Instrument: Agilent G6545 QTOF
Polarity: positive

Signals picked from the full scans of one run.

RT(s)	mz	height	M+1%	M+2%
225	588.242	4.7e4	32	12
225	558.235	5.4e5	29	7
227	315.088	3.9e5	17	2
227	651.149	3.1e5	36	8
227	908.273	2.3e4	50	15
227	337.069	3.2e5	17	3
227	353.043	2.9e4	19	9
227	561.245	2.5e4	34	8
228	630.184	3.9e5	32	7
228	373.140	2.6e4	24	5
229	813.201	2.2e4	44	15
229	499.122	4.9e4	26	-
229	544.218	2.1e4	34	-
232	602.223	6.7e4	35	-
233	584.177	4.0e4	31	-
233	469.111	2.6e4	23	-
234	151.039	3.6e4	11	-
234	243.042	2.6e4	24	-
234	447.128	2.2e4	23	6
234	572.216	5.6e6	40	8
234	598.286	4.1e4	31	9
234	288.145	3.1e4	15	-
235	531.115	6.5e5	26	6
235	283.061	1.8e5	20	-
235	553.096	8.9e4	27	-
235	532.219	6.3e4	28	6
237	461.109	1.8e5	24	5
237	516.224	1.1e5	52	-
237	299.055	3.1e4	25	-
237	483.090	2.7e4	27	-
237	546.234	2.0e4	32	9
237	443.098	3.6e4	23	-
237	281.045	2.5e4	17	-
238	571.107	2.0e5	26	8
238	566.151	9.7e4	27	-
238	301.071	5.1e4	18	3
238	549.124	2.7e4	27	8
238	587.076	2.4e4	29	12
239	856.282	1.0e5	48	14
239	307.058	9.2e4	18	3
239	591.126	4.2e4	35	8
239	343.129	2.1e4	24	-
240	616.205	3.2e6	30	7
240	658.214	4.4e4	36	10
240	285.077	9.8e5	17	2
240	600.208	9.7e4	31	-
240	1088.340	4.0e4	55	21
240	270.053	3.5e4	18	-
240	823.185	3.4e4	45	15
241	635.377	3.0e5	32	7
241	642.276	2.5e4	35	10
241	863.124	2.2e4	46	57
241	225.055	2.0e4	-	-
242	517.138	5.9e6	36	7
242	269.082	2.3e6	14	2
242	539.118	7.0e5	26	5
242	226.063	5.3e4	15	2
242	254.058	4.5e4	15	3
242	197.060	2.9e4	-	-
242	213.091	2.4e4	15	-
242	1055.246	3.0e5	53	23
242	315.087	4.2e4	18	3
243	555.090	7.6e4	27	11
243	560.213	5.7e4	31	-
243	606.312	3.1e4	31	8
243	575.188	7.5e4	-	-
243	1087.183	3.4e4	54	26
243	536.109	3.3e4	53	-
244	576.200	4.5e4	26	9
244	1071.210	2.4e4	54	24
244	672.194	1.3e5	33	8
244	612.080	3.1e4	32	15
246	532.218	2.8e4	32	-
248	570.198	8.6e4	30	-
251	172.087	2.1e4	14	-
252	645.214	2.4e4	33	10
252	494.202	2.2e4	-	-
254	604.333	5.0e4	32	7
254	542.075	2.9e4	29	13
254	452.265	2.7e4	27	5
255	447.130	5.8e5	22	4
255	580.167	1.4e5	27	7
255	315.087	7.9e4	17	3
255	153.055	3.6e4	9	-
255	545.129	2.6e4	29	-
255	301.048	2.0e4	28	-
255	601.093	4.0e4	32	-
256	585.123	4.3e5	27	6
256	236.201	7.0e4	16	-
256	191.143	2.7e4	12	-
256	569.091	2.5e4	26	-
257	547.145	6.7e4	27	8
257	485.200	4.4e4	24	8
257	650.302	2.3e4	34	10
257	299.092	2.1e4	22	-
257	529.099	1.0e6	26	5
257	281.046	2.9e5	16	-
257	658.214	1.0e5	34	9
257	614.187	5.7e4	31	-
257	571.138	2.4e4	24	-
258	550.157	1.6e6	24	5
258	533.130	1.5e6	23	5
258	285.077	9.2e5	17	2
258	532.123	5.9e5	-	-
258	151.040	3.1e5	9	-
258	284.069	1.9e5	-	-
258	123.045	1.7e5	8	-
258	515.119	7.4e4	28	-
258	327.087	7.2e4	21	-
258	371.098	6.0e4	17	4
258	497.109	4.2e4	27	6
258	781.182	2.6e4	35	13
258	283.060	2.3e4	-	-
258	147.044	2.2e4	-	-
259	555.113	1.2e6	25	5
259	1087.235	3.7e5	55	19
259	175.040	4.0e4	20	-
259	309.076	3.0e4	20	-
259	571.089	1.4e5	28	12
260	591.183	5.1e4	33	-
260	552.104	2.2e4	62	-
260	431.189	2.2e4	20	5
260	286.043	4.0e4	7	-
260	565.189	2.2e4	31	-
261	603.134	4.2e4	32	-
261	587.050	2.7e4	34	17
261	702.203	2.4e4	37	13
261	834.264	4.5e4	45	16
262	617.114	4.0e4	28	9
263	547.110	3.0e6	25	5
263	569.092	1.4e6	24	-
263	299.056	2.9e5	16	2
263	648.323	3.0e4	33	10
263	341.066	2.3e4	20	-
264	585.064	1.2e5	25	-
264	605.161	5.6e4	30	8
264	525.101	2.2e4	26	7
265	599.101	3.0e4	27	9
265	601.028	4.0e4	31	15
265	493.132	3.3e4	24	6
265	293.032	3.1e4	30	-
265	577.119	2.4e4	28	7
267	571.141	3.6e4	27	7
268	695.183	3.7e4	30	11
269	603.136	2.5e5	29	7
269	541.133	1.6e5	26	6
269	536.177	1.4e5	23	6
269	519.151	1.2e5	28	6
269	269.081	5.6e4	20	-
269	557.105	4.0e4	25	12
269	625.116	2.7e4	30	-
270	271.096	1.1e5	17	2
270	137.060	5.3e4	10	-
270	530.275	2.9e4	-	-
271	271.061	2.4e5	14	2
271	246.243	7.6e4	17	-
272	805.413	3.2e4	50	-
275	545.093	2.3e4	27	-
276	311.271	5.7e5	20	2
276	333.252	5.6e5	18	2
276	369.323	1.4e5	22	3
276	643.513	4.4e4	39	9
276	293.259	2.5e4	22	-
276	349.225	2.3e4	21	10
277	301.071	4.2e4	-	-
277	576.229	2.1e4	29	8
278	445.074	2.0e4	22	5
278	581.185	3.2e4	24	-
279	571.083	8.5e4	27	-
280	533.133	5.6e6	34	7
280	555.113	7.5e5	26	5
280	1087.236	4.0e5	56	21
280	285.077	1.6e6	15	2
280	315.265	3.4e4	20	4
280	242.058	2.8e4	18	-
281	270.053	2.6e4	-	-
282	485.200	6.4e4	20	5
282	220.206	5.2e4	16	-
282	499.122	4.5e4	25	6
282	663.407	7.8e4	34	8
283	529.132	1.0e5	25	-
283	591.182	4.4e4	31	7
284	628.075	3.5e4	31	-
285	587.049	2.6e4	29	18
285	583.106	5.1e4	28	11
286	561.124	4.1e4	31	-
289	301.072	3.8e5	15	2
292	633.110	1.5e5	29	7
292	655.091	4.9e4	31	12
292	356.195	2.6e4	27	4
297	531.113	3.2e4	25	-
297	283.060	2.6e4	18	-
297	553.095	2.4e4	28	-
297	548.140	2.3e4	29	12
300	199.181	2.5e4	15	-
300	582.276	2.5e4	32	7
300	587.231	2.1e4	23	-
302	333.077	7.4e5	20	3
303	353.146	1.3e5	24	3
307	283.061	3.4e5	17	-
307	305.043	9.9e4	17	3
307	587.095	3.6e4	34	8
309	619.130	7.9e4	31	8
309	641.111	2.1e4	30	12
313	662.129	2.5e4	40	13
314	327.134	2.7e4	21	-
315	269.083	4.1e6	16	2
315	291.064	9.7e5	16	2
315	559.138	6.0e5	34	6
315	307.037	6.7e4	19	9
315	254.058	4.2e4	19	-
315	288.055	3.8e4	37	-
315	369.006	2.9e4	-	-
315	213.091	2.2e4	14	-
315	296.042	2.0e4	30	-
316	154.018	6.5e4	18	-
316	353.034	3.7e4	22	4
316	226.063	3.6e4	18	-
319	299.092	3.0e4	18	-
330	271.275	1.8e5	18	2
330	158.154	2.2e4	12	-
333	240.233	4.4e4	17	-
334	285.291	3.3e5	17	2
334	296.257	2.2e4	16	-
335	274.275	1.6e6	16	2
336	285.076	6.9e4	19	3
336	151.039	2.3e4	9	-
337	230.248	6.2e4	15	2
337	301.286	6.9e4	19	2
337	279.094	2.1e4	19	3
338	186.222	2.0e4	13	-
339	318.301	9.1e4	21	2
342	290.269	2.4e4	16	-
343	1045.558	6.8e4	56	18
343	1067.539	2.4e4	56	21
343	299.056	1.2e5	18	-
345	943.528	1.7e5	53	15
345	965.508	6.6e4	54	18
346	491.241	2.6e4	57	-
347	343.297	2.1e5	20	2
347	365.278	1.7e5	21	3
347	240.233	8.2e4	16	2
349	200.237	2.5e4	18	-
350	407.303	1.4e5	27	4
350	390.276	9.9e4	24	5
350	412.258	6.4e4	25	3
358	214.253	4.0e4	15	-
361	299.183	3.0e4	16	-
364	141.959	3.6e4	-	-
364	158.071	2.8e4	12	-
364	143.997	2.0e4	-	-
365	230.248	2.2e4	17	-
369	316.285	4.7e4	18	-
374	445.233	6.9e4	23	4
374	425.136	7.4e4	22	9
375	409.162	3.3e5	22	3
375	387.182	4.3e4	25	4
375	941.511	3.7e4	54	18
375	404.206	2.3e4	23	5
375	963.492	2.1e4	48	19
376	316.285	5.6e5	19	2
376	338.266	3.7e4	21	3
376	285.076	2.6e6	15	2
376	591.126	1.3e5	32	-
376	307.058	1.1e5	18	2
376	380.021	6.6e4	24	23
376	162.015	4.6e4	19	-
376	323.025	3.9e4	19	6
376	623.063	3.3e4	35	11
376	607.091	3.0e4	35	9
376	593.106	2.7e4	33	9
376	270.052	2.0e4	15	-
377	421.317	3.4e4	24	6
377	404.291	2.1e4	30	6
382	423.363	2.1e4	37	7
384	923.500	3.0e4	50	19
384	1069.561	4.2e5	62	20
384	1091.541	9.8e4	60	21
385	554.257	2.8e4	66	-
387	299.306	9.2e4	18	2
390	414.236	3.3e4	25	-
390	409.281	2.1e4	26	6
391	313.323	4.4e5	20	2
391	268.264	3.7e4	21	-
392	302.306	4.2e4	21	2
395	318.301	2.2e5	20	2
397	194.118	2.4e4	15	-
399	643.514	7.4e4	39	9
399	621.531	2.4e4	40	9
403	414.216	2.0e5	22	-
404	461.216	2.6e4	19	-
405	207.608	3.2e5	23	-
405	199.619	3.5e4	-	-
405	768.540	1.1e6	45	13
405	397.241	2.9e4	46	-
405	388.244	2.6e4	41	-
406	376.265	8.8e6	-	-
406	393.290	7.1e6	41	5
406	377.265	4.2e6	13	1
406	751.515	3.8e6	48	11
406	395.235	6.7e5	47	-
406	582.861	5.7e5	73	-
406	403.221	1.8e5	50	-
406	770.487	1.0e5	97	-
406	449.313	9.0e4	28	5
406	590.846	5.9e4	72	-
406	387.245	5.1e4	63	-
406	778.473	4.7e4	88	-
406	330.149	3.1e4	19	-
406	807.432	3.0e4	43	42
406	302.187	2.9e4	20	-
406	402.719	2.7e4	-	-
406	805.430	2.3e4	46	-
406	773.498	5.5e6	62	14
406	789.469	1.8e5	45	16
406	835.466	1.5e5	46	13
406	292.203	8.7e4	-	-
406	476.185	6.0e4	26	-
406	436.239	3.4e4	22	29
406	432.180	2.3e4	26	42
406	378.112	2.3e4	-	-
407	398.244	4.6e6	25	3
407	215.594	1.0e5	29	-
407	348.122	2.2e4	21	40
407	421.319	3.8e5	24	-
407	460.213	1.1e5	-	-
410	434.314	3.3e5	26	-
410	371.328	1.1e5	22	3
410	268.264	4.0e4	18	-
410	270.316	2.1e4	20	-
415	214.134	4.5e4	15	-
420	258.280	2.2e4	18	-
422	437.195	2.5e5	24	4
422	453.168	1.0e5	24	9
422	473.265	5.9e4	30	6
422	415.213	4.9e4	26	5
422	302.306	2.4e4	18	-
422	432.238	2.4e4	28	7
425	304.300	4.6e4	23	3
426	253.217	2.8e4	22	-
426	135.117	7.8e4	11	-
426	209.190	4.0e4	14	-
426	297.243	3.3e4	20	4
427	337.236	1.3e6	18	2
427	332.280	1.7e5	19	3
427	191.180	1.2e5	15	-
427	353.210	9.7e4	19	9
427	360.312	4.2e4	21	4
431	381.262	1.4e5	22	4
431	412.257	4.1e4	25	4
431	376.306	3.3e4	23	-
437	284.238	4.2e5	21	2
438	341.353	2.7e4	-	-
444	478.294	8.7e4	26	5
444	442.268	8.0e4	24	5
444	420.286	4.8e4	25	-
444	437.313	4.3e4	28	5
444	478.336	3.1e4	29	5
444	465.344	3.0e4	28	5
445	337.274	2.3e4	26	-
447	520.341	1.1e5	26	5
448	356.353	2.9e4	22	4
448	298.347	5.3e4	23	3
452	395.401	3.1e5	24	3
453	402.358	5.3e4	26	4
454	520.340	7.0e4	-	-
457	599.410	3.8e4	41	10
458	414.238	6.7e5	22	3
458	392.256	4.5e5	22	3
458	437.314	2.2e5	24	4
458	409.282	6.0e4	23	4
458	805.484	6.0e4	46	11
458	450.309	2.5e5	24	4
458	308.197	4.9e4	18	3
458	430.210	3.4e4	22	10
459	399.359	1.2e5	24	3
459	421.337	4.4e4	26	5
459	296.295	3.0e4	21	3
459	284.332	1.9e5	21	2
460	332.332	6.9e4	26	3
462	103.956	2.1e5	-	-
465	478.322	3.5e4	35	7
466	380.333	6.8e5	28	4
466	454.293	5.3e4	21	4
469	496.340	5.0e4	28	6
470	358.368	3.4e4	23	-
472	369.385	1.9e5	24	3
472	583.415	5.1e4	43	11
476	380.331	2.6e4	31	5
477	326.379	2.2e5	24	3
479	105.954	9.6e4	-	-
481	417.144	3.0e4	23	-
483	423.432	2.3e5	27	4
484	430.390	8.8e4	27	4
485	313.235	3.3e4	19	3
486	641.205	7.8e4	30	7
486	677.275	2.9e4	38	10
490	485.228	2.9e4	23	6
490	360.363	2.3e4	28	5
491	312.363	6.4e4	24	3
